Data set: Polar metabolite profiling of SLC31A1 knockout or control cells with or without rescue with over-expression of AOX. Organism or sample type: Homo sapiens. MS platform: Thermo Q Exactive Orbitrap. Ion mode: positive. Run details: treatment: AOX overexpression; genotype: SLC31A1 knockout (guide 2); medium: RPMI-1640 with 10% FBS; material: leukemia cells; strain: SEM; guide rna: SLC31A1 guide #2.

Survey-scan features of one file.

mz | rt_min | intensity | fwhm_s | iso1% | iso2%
442.036 | 1.58 | 5.4e5 | 10 | - | -
856.577 | 1.58 | 5.2e5 | 12 | 55 | -
860.608 | 1.58 | 5.2e5 | 13 | 62 | -
89.842 | 1.58 | 4.4e5 | 16 | - | -
830.565 | 1.58 | 4.2e5 | 15 | 53 | -
700.566 | 1.58 | 4.1e5 | 18 | - | -
818.600 | 1.58 | 3.9e5 | 13 | 55 | -
393.285 | 1.61 | 1.5e7 | 12 | 22 | 3
732.549 | 1.61 | 1.5e7 | 21 | 47 | 22
758.561 | 1.61 | 1.0e7 | 18 | 48 | -
810.595 | 1.61 | 1.0e7 | 21 | 51 | -
149.060 | 1.61 | 8.8e6 | 6 | 12 | -
376.258 | 1.61 | 7.9e6 | 12 | 23 | 2
782.562 | 1.61 | 7.0e6 | 16 | 47 | -
784.577 | 1.61 | 5.8e6 | 16 | 43 | -
836.606 | 1.61 | 2.9e6 | 21 | 50 | -
434.311 | 1.61 | 2.8e6 | 15 | 23 | 4
163.075 | 1.61 | 2.3e6 | 24 | 10 | -
730.534 | 1.61 | 1.9e6 | 15 | 42 | -
772.577 | 1.61 | 1.6e6 | 22 | 46 | -
744.550 | 1.61 | 1.5e6 | 27 | 46 | -
766.566 | 1.61 | 1.1e6 | 16 | 48 | -
87.399 | 1.61 | 9.8e5 | 25 | - | -
704.519 | 1.61 | 9.2e5 | 15 | - | -
763.589 | 1.61 | 8.6e5 | 51 | 18 | -
343.153 | 1.61 | 8.1e5 | 15 | 20 | -
81.394 | 1.61 | 7.7e5 | 21 | - | -
718.533 | 1.61 | 7.3e5 | 27 | 40 | -
794.562 | 1.61 | 6.9e5 | 21 | 39 | -
820.616 | 1.61 | 5.6e5 | 22 | 47 | -
796.577 | 1.61 | 5.5e5 | 24 | 51 | -
312.326 | 1.61 | 5.3e5 | 12 | 23 | -
87.511 | 1.61 | 5.2e5 | 24 | - | -
84.284 | 1.61 | 5.1e5 | 18 | - | -
90.066 | 1.61 | 4.5e5 | 21 | - | -
118.065 | 1.61 | 4.4e5 | 28 | - | -
105.033 | 1.61 | 4.0e5 | 6 | - | -
315.122 | 1.63 | 3.1e6 | 25 | 21 | -
332.148 | 1.63 | 3.0e6 | 24 | 19 | 3
311.185 | 1.63 | 1.3e6 | 22 | 18 | -
352.159 | 1.63 | 8.0e5 | 12 | - | -
716.554 | 1.63 | 7.6e5 | 21 | 44 | -
184.073 | 1.63 | 6.7e5 | 27 | - | -
84.620 | 1.63 | 6.5e5 | 28 | - | -
360.179 | 1.63 | 5.8e5 | 13 | 30 | -
760.576 | 1.66 | 3.1e7 | 27 | 44 | 12
786.594 | 1.66 | 2.1e7 | 25 | 50 | -
706.532 | 1.66 | 3.1e6 | 21 | 42 | 11
718.569 | 1.66 | 2.6e6 | 24 | 44 | 23
768.582 | 1.66 | 2.5e6 | 21 | 50 | 30
746.566 | 1.66 | 2.4e6 | 48 | 50 | 14
84.508 | 1.66 | 1.4e6 | 27 | 5 | -
744.586 | 1.66 | 1.4e6 | 25 | 45 | -
800.609 | 1.66 | 5.1e5 | 31 | - | -
171.138 | 1.66 | 4.5e5 | 45 | - | -
149.060 | 1.68 | 8.1e6 | 24 | 13 | -
796.614 | 1.68 | 2.3e6 | 27 | 50 | -
701.551 | 1.68 | 8.9e5 | 18 | 40 | -
862.618 | 1.68 | 6.6e5 | 22 | 59 | -
839.625 | 1.68 | 5.0e5 | 30 | 56 | -
692.552 | 1.68 | 5.0e5 | 25 | - | -
84.507 | 1.68 | 4.3e5 | 27 | - | -
530.288 | 1.68 | 4.0e5 | 15 | 37 | -
746.602 | 1.71 | 2.7e6 | 48 | 49 | -
790.615 | 1.71 | 1.2e6 | 57 | - | -
774.592 | 1.71 | 1.1e6 | 33 | 46 | -
773.617 | 1.71 | 4.1e5 | 52 | - | -
703.569 | 1.73 | 7.4e6 | 24 | 46 | 11
814.625 | 1.73 | 1.3e6 | 55 | 49 | -
798.627 | 1.76 | 5.1e5 | 54 | - | -
309.226 | 1.76 | 3.9e5 | 30 | - | -
524.371 | 1.81 | 1.2e6 | 12 | 32 | 6
772.613 | 1.83 | 7.2e5 | 52 | - | -
251.185 | 1.83 | 6.2e5 | 45 | - | -
496.339 | 1.83 | 5.6e5 | 13 | 31 | -
788.608 | 1.86 | 9.3e6 | 57 | 48 | -
87.623 | 1.86 | 3.9e5 | 15 | - | -
774.629 | 1.88 | 6.8e5 | 61 | - | -
228.196 | 1.98 | 2.0e6 | 55 | 16 | -
264.078 | 1.98 | 8.5e5 | 42 | 14 | 31
335.105 | 2.00 | 2.0e6 | 43 | 18 | 5
160.043 | 2.00 | 1.6e6 | 45 | 7 | 6
176.071 | 2.00 | 8.5e5 | 43 | 10 | -
226.180 | 2.10 | 2.6e6 | 25 | 13 | -
244.190 | 2.10 | 1.5e6 | 40 | 15 | -
348.064 | 2.10 | 6.5e5 | 43 | - | -
459.067 | 2.13 | 1.9e6 | 13 | 27 | 8
84.508 | 2.15 | 6.7e5 | 22 | - | -
212.165 | 2.18 | 5.5e5 | 12 | - | -
184.060 | 2.23 | 7.8e5 | 10 | - | -
149.060 | 2.25 | 3.0e6 | 10 | - | -
222.032 | 2.25 | 5.2e5 | 10 | 12 | 31
445.051 | 2.25 | 4.8e5 | 10 | 24 | -
239.066 | 2.30 | 7.8e6 | 7 | 11 | -
238.082 | 2.30 | 2.2e6 | 32 | 10 | -
192.159 | 2.30 | 2.1e6 | 33 | 8 | -
239.149 | 2.30 | 1.7e6 | 32 | 9 | -
195.076 | 2.30 | 7.8e5 | 12 | - | -
813.678 | 2.30 | 4.9e5 | 57 | - | -
325.102 | 2.30 | 4.7e5 | 58 | 19 | -
256.175 | 2.30 | 4.5e5 | 33 | - | -
195.123 | 2.40 | 3.5e6 | 36 | 9 | -
167.081 | 2.43 | 1.3e7 | 8 | 9 | 1
121.076 | 2.43 | 1.5e6 | 35 | 6 | -
114.091 | 2.43 | 3.8e5 | 39 | - | -
431.035 | 2.50 | 4.1e5 | 36 | 25 | -
138.091 | 2.53 | 8.1e5 | 33 | 8 | -
323.086 | 2.58 | 4.4e5 | 39 | 17 | -
151.096 | 2.60 | 1.5e6 | 35 | 7 | -
168.123 | 2.60 | 4.8e5 | 33 | - | -
366.074 | 2.63 | 1.5e6 | 38 | 18 | 5
124.063 | 2.63 | 4.5e5 | 41 | - | -
167.081 | 2.75 | 1.3e7 | 20 | - | -
149.071 | 2.75 | 2.6e6 | 45 | 12 | -
102.055 | 2.75 | 1.2e6 | 14 | - | -
417.020 | 2.75 | 8.2e5 | 29 | 22 | 10
144.982 | 2.75 | 7.7e5 | 40 | - | -
166.097 | 2.78 | 1.3e7 | 15 | - | -
155.081 | 2.78 | 1.5e6 | 31 | 8 | -
190.097 | 2.78 | 1.3e6 | 34 | 11 | -
169.097 | 2.78 | 6.9e5 | 39 | 9 | -
256.093 | 2.80 | 1.4e6 | 30 | 10 | -
123.055 | 2.88 | 1.2e6 | 12 | 8 | -
200.055 | 2.88 | 5.3e5 | 20 | - | -
313.102 | 2.98 | 5.5e5 | 24 | 15 | -
166.097 | 3.05 | 1.4e7 | 22 | 8 | -
477.949 | 3.05 | 1.4e6 | 52 | - | -
482.904 | 3.05 | 4.9e5 | 27 | - | -
466.906 | 3.08 | 1.6e6 | 19 | 17 | -
878.870 | 3.08 | 1.3e6 | 15 | 38 | 33
874.918 | 3.08 | 7.2e5 | 19 | - | -
594.040 | 3.08 | 6.1e5 | 15 | 23 | 13
450.932 | 3.15 | 4.2e6 | 21 | 17 | 13
873.915 | 3.15 | 1.9e6 | 19 | - | -
137.071 | 3.15 | 1.1e6 | 15 | 8 | -
139.087 | 3.15 | 9.1e5 | 15 | 8 | -
875.912 | 3.15 | 6.3e5 | 19 | 29 | -
127.039 | 3.18 | 2.3e6 | 15 | 6 | -
185.092 | 3.20 | 3.9e7 | 22 | 9 | 1
101.071 | 3.20 | 4.2e6 | 15 | 4 | -
289.091 | 3.20 | 2.6e6 | 15 | 13 | -
201.087 | 3.20 | 6.8e5 | 16 | 8 | -
186.076 | 3.20 | 6.5e5 | 49 | - | -
290.087 | 3.20 | 4.7e5 | 13 | - | -
410.939 | 3.28 | 5.6e5 | 69 | - | -
445.977 | 3.30 | 2.8e7 | 71 | 18 | 12
170.081 | 3.30 | 1.4e6 | 16 | 9 | -
359.107 | 3.35 | 4.1e5 | 19 | 17 | -
113.071 | 3.37 | 8.9e5 | 18 | 7 | -
203.103 | 3.37 | 5.5e5 | 22 | - | -
232.154 | 3.45 | 1.1e6 | 28 | 10 | -
127.087 | 3.45 | 4.3e5 | 25 | - | -
167.081 | 3.67 | 2.3e6 | 19 | - | -
213.087 | 3.69 | 1.2e6 | 71 | - | -
257.077 | 3.72 | 2.1e7 | 66 | - | -
172.060 | 3.72 | 7.1e5 | 24 | 8 | -
180.087 | 3.74 | 3.1e6 | 44 | 7 | 1
841.941 | 3.74 | 4.4e5 | 59 | 39 | 25
344.116 | 3.82 | 4.1e5 | 40 | 16 | -
74.060 | 3.84 | 4.4e5 | 18 | - | -
130.050 | 3.87 | 5.3e5 | 7 | 8 | -
343.112 | 3.89 | 2.7e6 | 46 | - | -
258.080 | 3.89 | 2.3e6 | 65 | - | -
136.062 | 3.92 | 4.6e5 | 6 | - | -
130.050 | 3.94 | 6.6e5 | 12 | 7 | -
167.081 | 3.99 | 1.6e6 | 37 | - | -
143.081 | 4.04 | 1.9e6 | 21 | 7 | -
136.062 | 4.06 | 1.2e6 | 15 | 6 | -
148.060 | 4.11 | 8.2e5 | 9 | - | -
89.996 | 4.16 | 3.8e5 | 16 | - | -
289.055 | 4.19 | 5.1e6 | 21 | 12 | 2
114.066 | 4.21 | 7.9e5 | 18 | 5 | -
117.085 | 4.24 | 5.5e5 | 18 | - | -
89.997 | 4.41 | 4.7e5 | 19 | - | -
148.060 | 4.51 | 2.2e6 | 64 | - | -
175.110 | 4.68 | 5.8e5 | 25 | - | -
120.081 | 4.71 | 1.5e6 | 25 | 8 | -
129.105 | 4.73 | 4.2e6 | 25 | - | -
166.086 | 4.73 | 4.0e6 | 25 | 11 | -
176.113 | 4.76 | 7.6e6 | 27 | - | -
88.076 | 4.78 | 5.2e5 | 12 | 4 | -
202.071 | 4.80 | 9.3e5 | 24 | 10 | -
130.159 | 4.90 | 4.6e5 | 21 | 8 | -
83.060 | 4.95 | 9.8e5 | 31 | - | -
414.004 | 4.98 | 5.0e7 | 73 | 17 | 8
809.973 | 4.98 | 1.4e7 | 39 | 37 | 26
173.092 | 4.98 | 2.0e6 | 33 | 7 | -
89.997 | 4.98 | 6.9e5 | 33 | - | -
378.967 | 4.98 | 6.4e5 | 73 | 15 | -
220.118 | 5.00 | 2.6e6 | 81 | 10 | 1
129.105 | 5.08 | 1.7e6 | 9 | - | -
353.115 | 5.10 | 5.4e5 | 18 | 18 | 5
415.097 | 5.13 | 1.4e6 | 19 | 19 | 4
431.091 | 5.13 | 5.7e5 | 21 | 20 | -
83.060 | 5.17 | 9.9e5 | 6 | - | -
144.982 | 5.22 | 5.8e5 | 53 | - | -
176.113 | 5.27 | 2.5e6 | 10 | - | -
301.048 | 5.27 | 2.2e6 | 28 | 12 | 4
148.060 | 5.30 | 1.9e6 | 22 | - | -
192.087 | 5.32 | 1.7e6 | 36 | 7 | -
